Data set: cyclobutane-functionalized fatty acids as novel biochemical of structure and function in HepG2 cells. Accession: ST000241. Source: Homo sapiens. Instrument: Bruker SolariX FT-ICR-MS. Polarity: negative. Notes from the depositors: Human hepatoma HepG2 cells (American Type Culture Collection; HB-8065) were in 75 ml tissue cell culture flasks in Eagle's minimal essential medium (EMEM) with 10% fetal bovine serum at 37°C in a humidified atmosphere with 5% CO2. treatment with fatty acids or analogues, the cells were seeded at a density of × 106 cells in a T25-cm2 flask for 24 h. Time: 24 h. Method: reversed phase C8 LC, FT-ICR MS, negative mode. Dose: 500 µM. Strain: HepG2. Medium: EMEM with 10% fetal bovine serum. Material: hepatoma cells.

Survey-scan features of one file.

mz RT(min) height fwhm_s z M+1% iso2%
1045.794 25.98 1.3e5 18 - - -
842.613 25.98 1.2e5 10 - - -
353.299 25.98 1.1e5 6 - - -
563.485 25.98 1.0e5 4 - - -
370.771 25.98 6.3e4 5 - - -
988.662 26.00 1.3e5 15 - - -
591.525 26.00 1.0e5 10 - - -
612.545 26.00 9.1e4 6 - - -
826.559 26.00 8.0e4 7 - - -
1072.765 26.01 1.6e5 10 - - -
802.576 26.01 1.6e5 18 - - -
211.177 26.01 5.3e4 9 - - -
906.685 26.03 1.4e5 20 - - -
730.513 26.03 1.2e5 18 - - -
529.938 26.03 6.3e4 12 - - -
1046.797 26.04 1.4e5 12 - - -
804.528 26.04 1.2e5 13 - - -
1756.248 26.04 1.1e5 5 - - -
963.651 26.06 1.6e5 13 - - -
609.546 26.06 1.4e5 11 - - -
980.658 26.06 1.3e5 5 - - -
527.922 26.06 1.3e5 14 2 63 -
565.510 26.07 1.7e5 13 1 42 -
527.896 26.07 9.8e4 10 - - -
1056.851 26.09 9.9e4 8 - - -
1052.656 26.12 1.7e5 8 - - -
528.905 26.13 6.2e4 13 - - -
1050.695 26.15 1.7e5 10 1 73 -
992.657 26.16 1.4e5 14 1 75 -
264.195 26.16 7.7e4 12 - - -
801.609 26.18 1.2e5 6 - - -
343.954 26.18 5.3e4 6 - - -
792.515 26.19 1.2e5 10 - - -
829.512 26.21 1.7e5 19 - - -
1549.027 26.21 1.3e5 11 - - -
1101.230 26.21 1.1e5 6 - - -
511.400 26.21 1.1e5 8 3 111 -
969.686 26.21 8.2e4 6 - - -
1279.771 26.22 1.4e5 9 - - -
1526.040 26.22 1.3e5 12 1 91 -
